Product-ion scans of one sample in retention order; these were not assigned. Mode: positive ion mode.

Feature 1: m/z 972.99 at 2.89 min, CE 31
892.89:118 896.39:138 899.80:126 919.56:182 920.37:124 923.54:136 924.73:176 925.74:127 928.52:123 929.14:318 930.49:189 932.22:421 933.07:162 938.17:113 939.32:197 940.32:126 942.83:301 943.63:394 944.57:193 945.61:103 946.76:999 950.13:356 956.64:117 957.41:99 958.63:138 960.45:195 961.58:151 962.50:156

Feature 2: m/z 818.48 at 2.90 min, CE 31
377.27:73 460.09:76 461.12:61 478.25:139 559.11:175 560.24:108 569.46:74 577.17:131 613.35:68 630.29:97 631.35:61 644.68:669 645.63:98 681.76:270 687.16:115 736.56:133 755.43:531 756.21:70 763.76:256 764.56:105 767.88:188 768.54:999 787.63:62 792.74:79 793.36:518 794.07:344 802.98:56 804.81:100

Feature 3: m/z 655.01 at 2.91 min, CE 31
201.18:30 278.04:28 315.28:20 377.21:29 450.17:20 478.18:50 483.82:109 511.48:53 552.64:25 559.18:63 560.32:38 566.81:43 569.19:29 577.25:65 578.30:28 591.51:26 595.23:30 595.83:30 611.28:33 614.47:52 615.25:53 623.37:27 627.64:66 630.36:38 631.28:29 638.86:40 642.67:28 644.79:999

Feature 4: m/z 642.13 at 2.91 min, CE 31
245.15:77 286.24:90 415.23:75 493.27:125 512.20:107 528.66:51 529.29:95 550.43:91 562.70:172 568.40:579 569.02:999 570.28:83 586.33:86 590.55:109 595.02:416 599.48:553 600.38:61 605.17:170 605.84:828 607.35:89 608.27:140 611.33:289 612.51:46 617.18:171 628.51:96 631.00:59 632.77:255 633.55:83

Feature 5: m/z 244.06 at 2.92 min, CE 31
198.15:999 199.10:18 226.91:65

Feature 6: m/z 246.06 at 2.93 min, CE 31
197.98:16 199.22:119 200.02:999 201.06:72 228.09:17 228.95:94

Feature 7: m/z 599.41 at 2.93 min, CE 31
217.18:66 245.08:145 341.02:33 359.21:25 416.21:56 449.30:24 493.05:42 518.30:30 527.98:52 529.29:24 533.95:77 538.46:228 545.24:39 546.24:27 550.20:31 561.52:31 562.40:72 563.12:86 564.13:26 566.17:49 568.70:999 570.10:52 573.30:31 577.89:22 579.60:29 581.61:46 586.16:314 590.37:329

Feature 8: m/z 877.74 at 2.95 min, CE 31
517.85:294 518.58:103 599.98:97 649.69:165 665.50:228 666.28:169 693.48:687 699.14:229 717.23:326 720.68:92 726.41:999 783.34:152 791.25:135 791.90:440 792.60:170 813.64:119 815.39:107 824.65:238 825.43:162 830.83:447 831.60:122 832.69:262 833.66:141 838.36:94 840.71:253 852.77:143 862.88:145 863.64:182

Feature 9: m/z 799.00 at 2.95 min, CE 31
518.20:108 545.32:118 546.26:112 550.14:237 563.25:147 606.66:134 673.36:160 674.30:271 675.45:131 691.29:211 711.01:121 711.64:212 717.45:463 718.31:136 739.18:203 747.21:109 748.36:134 752.80:281 753.66:243 754.84:419 760.24:265 761.01:231 763.99:162 774.68:128 781.32:116 783.39:129 786.99:999 787.79:500

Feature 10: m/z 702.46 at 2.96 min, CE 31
396.16:49 414.10:36 445.05:39 495.31:33 513.05:34 517.83:83 518.54:39 567.75:46 592.55:53 600.08:106 644.27:72 645.15:32 649.43:100 650.62:31 657.52:60 658.35:31 664.43:86 665.20:999 666.10:556 667.04:70 682.26:152 683.37:47 684.12:100 684.82:33 687.47:47 690.22:32 693.01:95 693.80:41

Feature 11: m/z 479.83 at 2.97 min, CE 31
217.18:25 245.06:57 259.38:42 260.31:19 268.23:90 282.12:47 290.73:19 323.74:48 328.68:35 329.54:23 332.19:50 333.08:21 337.66:154 338.36:20 346.31:655 350.20:15 416.20:112 422.06:16 426.80:999 449.35:35 450.12:24 454.24:57 455.01:16 458.95:117 462.29:16 464.27:16 465.61:18 469.24:61

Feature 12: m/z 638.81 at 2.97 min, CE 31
245.03:42 286.23:56 415.19:53 430.37:40 431.23:52 445.85:39 488.54:125 529.30:108 530.31:37 557.92:156 563.98:999 564.80:66 569.18:195 586.86:98 591.45:314 594.51:49 595.87:227 599.96:102 601.07:603 604.07:43 605.03:62 606.73:293 609.49:146 613.31:51 614.15:41 625.00:43 625.74:37 629.47:225

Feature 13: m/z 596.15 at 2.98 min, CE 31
181.12:39 217.17:145 245.14:267 341.17:26 359.27:42 416.27:83 430.39:32 488.70:91 518.22:36 528.15:34 530.47:142 534.88:398 545.03:29 546.18:62 547.09:34 557.98:104 562.42:32 563.60:623 564.40:999 567.17:49 569.09:26 571.89:36 575.83:27 576.61:48 578.29:26 582.53:360 583.22:146 587.11:622

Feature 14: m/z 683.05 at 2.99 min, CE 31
235.21:554 236.20:74 263.05:450 334.04:132 426.21:60 449.10:98 493.24:140 550.18:165 560.33:60 562.52:167 568.71:999 569.50:177 578.21:158 599.57:106 605.41:411 606.29:183 611.27:211 612.33:66 612.95:208 617.12:509 617.78:114 633.71:74 637.43:58 641.74:120 644.06:74 657.15:57 660.46:223 673.43:283

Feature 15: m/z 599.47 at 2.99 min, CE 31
217.11:91 245.05:230 359.20:35 416.18:65 437.72:25 493.05:67 493.80:26 513.42:25 528.20:66 533.92:70 538.18:185 539.01:72 545.46:29 546.12:39 549.83:55 557.60:48 560.83:30 561.91:25 563.06:124 568.72:999 574.57:33 576.57:28 581.64:43 584.87:65 586.19:360 587.08:28 590.46:320 591.50:25

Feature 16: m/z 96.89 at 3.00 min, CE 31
55.08:540 67.16:97 68.51:35 69.17:783 79.12:999 87.05:28 97.16:80

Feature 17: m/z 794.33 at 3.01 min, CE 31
416.34:134 518.27:137 543.59:135 546.32:184 563.27:349 599.73:190 673.27:225 674.32:391 675.43:179 691.17:318 706.69:333 712.75:893 732.10:268 742.31:142 744.09:224 748.02:205 748.76:192 749.70:328 750.46:251 755.92:504 759.29:122 767.59:199 768.50:149 776.66:326 778.89:129 782.01:943 782.61:999 783.37:228

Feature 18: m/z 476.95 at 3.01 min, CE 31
217.18:25 245.13:92 259.38:58 268.19:111 282.00:46 290.73:47 315.35:21 323.70:25 328.85:50 332.23:57 337.57:217 338.30:53 346.27:622 347.32:50 350.31:32 416.25:96 417.23:22 420.41:20 423.22:999 424.48:40 426.52:47 447.22:22 449.33:31 450.80:87 455.56:102 459.25:22 466.12:66 466.88:52

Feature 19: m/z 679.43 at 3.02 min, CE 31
235.23:396 236.22:60 263.06:490 430.35:60 449.19:174 488.45:148 543.05:79 558.02:243 560.36:57 564.04:999 578.08:96 600.68:302 601.41:125 606.55:194 609.26:163 609.94:68 613.69:410 634.29:70 638.81:138 644.89:145 655.61:152 656.24:108 657.12:66 663.54:66 665.87:129 667.74:78 668.59:191 670.37:67

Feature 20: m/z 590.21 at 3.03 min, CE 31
217.15:67 245.09:169 319.25:23 341.20:27 416.24:54 480.96:50 500.34:30 523.96:25 528.31:39 529.19:219 531.19:26 535.28:37 545.25:21 546.16:39 547.15:22 549.05:22 552.50:25 556.33:999 558.14:22 561.71:30 563.13:72 564.16:35 566.85:39 567.80:24 568.80:28 571.53:26 576.98:244 581.18:289

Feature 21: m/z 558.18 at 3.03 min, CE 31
181.11:31 185.19:22 217.10:69 245.01:195 246.17:20 319.22:28 341.09:19 354.98:25 359.19:19 398.19:19 416.15:60 438.17:67 467.29:28 492.44:49 497.10:165 499.75:24 500.44:23 513.73:999 524.95:52 528.21:37 529.36:30 535.35:24 540.21:24 544.27:85 544.94:260 546.08:43 549.20:361 550.41:430

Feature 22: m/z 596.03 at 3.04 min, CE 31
181.06:61 217.12:152 245.06:332 246.17:58 416.19:60 493.51:99 500.17:83 518.26:66 528.19:89 530.54:80 534.81:186 535.64:53 543.18:64 546.11:71 558.04:190 559.06:59 562.42:175 563.42:193 564.15:999 566.40:52 568.60:566 569.29:121 570.00:86 576.01:148 582.08:151 582.74:250 586.06:367 586.84:727

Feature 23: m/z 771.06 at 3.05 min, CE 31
452.45:42 495.23:22 513.37:22 599.93:54 608.30:109 609.37:43 649.51:58 664.27:43 684.12:45 687.62:30 693.24:292 693.94:172 699.02:51 699.91:33 707.42:27 708.50:19 716.94:221 717.73:126 720.31:56 720.94:39 724.34:130 725.73:33 726.52:999 728.07:19 745.99:48 746.80:19 755.09:19 759.59:31

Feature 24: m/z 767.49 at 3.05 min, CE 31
512.21:157 521.07:355 556.54:166 562.08:101 570.34:245 571.00:140 595.53:100 597.14:120 605.86:144 623.38:89 644.72:536 645.43:196 656.55:102 663.60:271 664.61:103 669.95:271 674.39:298 681.47:266 682.26:143 687.44:282 699.18:163 719.15:106 728.04:248 736.44:304 737.30:177 739.74:192 755.46:999 756.39:236

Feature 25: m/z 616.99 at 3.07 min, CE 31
197.07:11 239.29:11 267.18:14 295.99:16 304.83:999 305.87:29 354.49:44 394.23:39 395.30:75 412.28:55 413.21:11 453.20:36 454.35:19 511.31:28 536.77:26 538.10:20 544.91:16 562.39:13 569.27:41 582.37:12 587.20:23 590.29:22 591.37:84 592.44:22 594.18:56 596.67:10 608.37:617 609.42:106

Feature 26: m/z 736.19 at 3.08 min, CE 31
214.22:75 377.14:380 378.23:71 431.19:145 448.15:161 458.32:74 459.21:79 476.16:230 477.23:85 530.22:76 547.19:218 562.75:122 568.68:837 605.57:346 606.58:75 611.16:117 660.26:190 673.83:78 678.41:105 679.48:489 682.55:444 683.26:289 702.88:64 711.30:181 712.24:88 717.52:999 722.82:135 723.50:83

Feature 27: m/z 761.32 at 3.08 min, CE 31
278.02:56 315.23:63 377.21:91 450.19:76 460.20:62 478.18:171 542.15:99 559.18:281 560.34:172 568.59:547 569.43:59 577.25:184 605.41:222 606.42:75 611.34:137 630.27:144 648.56:60 679.56:434 706.84:162 710.73:94 711.40:999 717.10:214 717.81:359 739.32:69 745.58:99 746.40:88 747.88:111 748.81:133

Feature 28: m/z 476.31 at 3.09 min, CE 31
459.16:999

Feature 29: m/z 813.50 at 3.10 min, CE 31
389.75:31 537.58:60 600.00:49 631.09:25 649.57:69 683.97:39 684.90:27 687.52:37 689.60:37 692.87:26 693.51:482 694.45:30 699.11:57 711.36:24 717.18:363 720.43:72 726.47:999 728.07:26 758.52:34 766.67:158 778.42:172 779.48:74 780.55:27 783.04:34 788.57:53 790.89:200 791.77:318 798.37:57

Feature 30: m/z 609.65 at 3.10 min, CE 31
200.98:71 377.22:46 426.97:67 478.13:79 495.60:66 510.05:63 532.50:92 533.60:41 538.40:165 539.37:47 559.35:128 560.28:106 561.61:48 562.75:41 565.66:54 566.50:76 568.70:999 570.53:70 577.20:247 578.32:64 583.32:40 590.46:61 593.30:38 595.31:247 596.96:55 598.68:97 599.49:468 600.30:59

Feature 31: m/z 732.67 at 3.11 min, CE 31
214.06:114 377.12:746 378.24:173 431.00:402 448.24:315 459.18:233 476.10:508 477.27:118 519.11:112 530.20:126 547.26:377 557.86:156 563.69:679 564.32:999 600.73:435 606.68:251 656.14:340 662.18:181 669.02:143 674.68:854 675.40:311 679.20:850 679.97:331 706.79:354 707.65:313 712.59:975 713.42:441 719.42:444

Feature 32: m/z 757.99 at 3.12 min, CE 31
377.36:83 450.20:70 460.03:89 478.30:221 479.28:71 542.21:76 558.05:71 559.19:296 560.19:123 564.19:558 577.17:221 578.26:96 600.90:144 606.68:109 630.33:128 631.45:72 648.25:113 655.71:122 674.57:184 702.98:88 703.71:134 707.84:999 712.55:308 713.21:176 732.12:76 742.19:81 743.70:82 744.78:183

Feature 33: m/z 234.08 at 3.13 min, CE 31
217.10:999

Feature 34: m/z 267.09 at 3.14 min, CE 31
207.27:61 208.08:231 225.06:999 226.13:25 249.06:279 250.04:164

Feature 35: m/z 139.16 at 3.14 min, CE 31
81.02:57 83.14:114 93.02:33 95.03:83 97.04:21 98.01:13 107.14:57 110.19:110 111.14:620 112.21:39 121.14:999 122.13:19 125.11:17 139.04:650

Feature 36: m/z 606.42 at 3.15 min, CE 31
200.99:80 377.23:54 423.32:63 430.30:50 450.50:47 478.14:103 491.99:90 506.41:72 518.32:47 532.22:87 532.88:56 534.91:189 555.64:50 558.13:64 559.21:195 560.19:65 562.83:166 564.08:999 566.17:40 567.06:72 577.16:272 578.22:84 587.12:64 588.64:70 589.34:41 591.49:253 594.86:417 595.88:397

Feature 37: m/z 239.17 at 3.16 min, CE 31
89.01:70 119.21:34 133.17:179 163.04:485 166.16:47 168.01:27 177.12:56 178.05:28 179.21:44 182.90:40 192.03:999 193.09:572 194.10:243 195.16:153 196.18:78 203.18:45 204.34:29 206.00:37 207.03:185 208.08:30 209.13:49 210.18:88 211.09:85 212.10:48 220.11:238 221.08:434 221.98:65 225.05:28

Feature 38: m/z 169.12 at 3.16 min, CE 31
107.12:10 123.15:24 137.05:35 141.12:54 150.11:519 151.12:999 152.09:12

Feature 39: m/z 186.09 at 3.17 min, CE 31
95.14:33 97.11:30 110.05:836 111.09:84 121.08:29 123.15:223 125.14:44 126.11:122 138.18:90 139.19:140 140.14:109 141.08:61 142.03:56 143.04:87 144.15:30 149.14:90 150.15:29 151.16:163 153.07:77 154.06:77 155.04:30 157.18:172 158.05:57 159.11:32 167.05:999 168.18:561 169.02:949 170.02:250

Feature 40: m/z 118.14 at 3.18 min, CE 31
72.10:999 100.08:21

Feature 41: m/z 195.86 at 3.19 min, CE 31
89.06:17 133.10:15 137.17:12 149.11:18 150.11:10 151.04:30 153.09:10 154.05:18 163.90:999 167.12:15 168.14:12 177.04:63 178.05:56 179.05:20 181.70:15

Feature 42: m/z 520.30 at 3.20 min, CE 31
177.14:10 265.16:11 309.19:14 397.02:13 415.22:14 459.26:11 485.19:10 503.19:999

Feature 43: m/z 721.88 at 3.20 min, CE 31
511.98:170 520.97:465 547.98:87 556.49:178 561.62:232 562.46:121 568.72:242 570.50:759 571.56:84 597.00:137 598.17:88 599.44:87 605.73:348 606.61:205 611.29:208 613.10:75 617.17:263 637.51:110 641.99:188 660.45:320 663.53:304 664.47:131 679.50:999 680.55:82 682.84:146 706.03:144 710.78:115 711.60:313

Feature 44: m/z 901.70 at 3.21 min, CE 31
520.82:45 563.16:43 568.59:55 605.30:64 717.26:50 739.21:39 754.63:112 760.32:51 763.48:88 785.11:45 799.22:43 804.81:52 813.77:51 816.73:52 822.21:42 822.84:65 843.26:149 844.15:40 852.28:999 853.23:166 855.57:122 867.29:39 869.52:44 873.35:47 877.41:82 878.58:79 886.91:56 888.32:68

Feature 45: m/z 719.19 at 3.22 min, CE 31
511.81:145 512.53:162 520.93:781 556.49:399 561.60:382 562.46:191 563.81:342 564.65:131 570.23:668 571.08:579 591.61:107 597.14:343 600.73:330 605.95:495 606.88:338 609.27:256 613.68:503 634.07:126 638.36:383 655.59:601 663.31:299 664.09:279 674.40:520 675.00:999 679.29:228 700.63:122 706.82:662 707.74:325

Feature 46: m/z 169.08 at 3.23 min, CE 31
107.18:11 123.22:25 137.08:21 141.17:42 150.16:656 151.11:999 152.18:10

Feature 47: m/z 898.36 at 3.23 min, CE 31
520.84:59 563.31:54 564.26:46 663.58:44 732.09:45 749.78:86 755.74:57 763.46:59 776.74:40 785.21:40 788.39:41 794.08:80 812.24:63 813.57:66 817.69:103 836.18:95 845.27:999 846.25:280 850.93:41 859.67:41 864.22:55 869.23:44 877.48:98 878.39:104 879.26:59 882.55:40 885.65:60 887.08:47

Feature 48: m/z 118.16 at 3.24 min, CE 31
72.10:999 100.05:12

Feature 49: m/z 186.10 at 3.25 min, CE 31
83.23:24 95.06:33 109.07:25 110.08:704 111.07:76 120.00:41 123.07:237 125.22:40 126.17:73 127.11:23 138.10:43 139.11:145 140.12:123 141.07:59 142.35:36 143.10:55 144.15:28 149.17:89 150.90:158 153.04:80 154.06:65 156.97:216 158.14:79 159.19:25 167.06:999 168.28:565 169.05:912 170.01:201

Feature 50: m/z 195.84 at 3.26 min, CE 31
89.15:14 133.19:15 137.17:14 149.13:17 150.24:15 151.11:21 154.15:19 163.92:999 167.17:20 168.07:12 177.06:52 178.08:54 179.01:15 181.82:13

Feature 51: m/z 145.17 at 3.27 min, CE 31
72.20:17 84.19:12 85.12:999 86.18:67 89.08:216 98.13:42 99.17:117 101.01:30 103.22:52 116.15:14 117.08:11 126.24:50 127.10:846

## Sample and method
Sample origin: Rattus norvegicus
Mass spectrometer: Thermo Q Exactive Orbitrap
Sample: method: positive mode, reversed phase C18-PFP; material: brain tissue; chromatography: Reversed phase; ACE Excel 2 C18-PFP (100 x 2.1mm, 2um)
Study: Cocaine administration and withdrawal
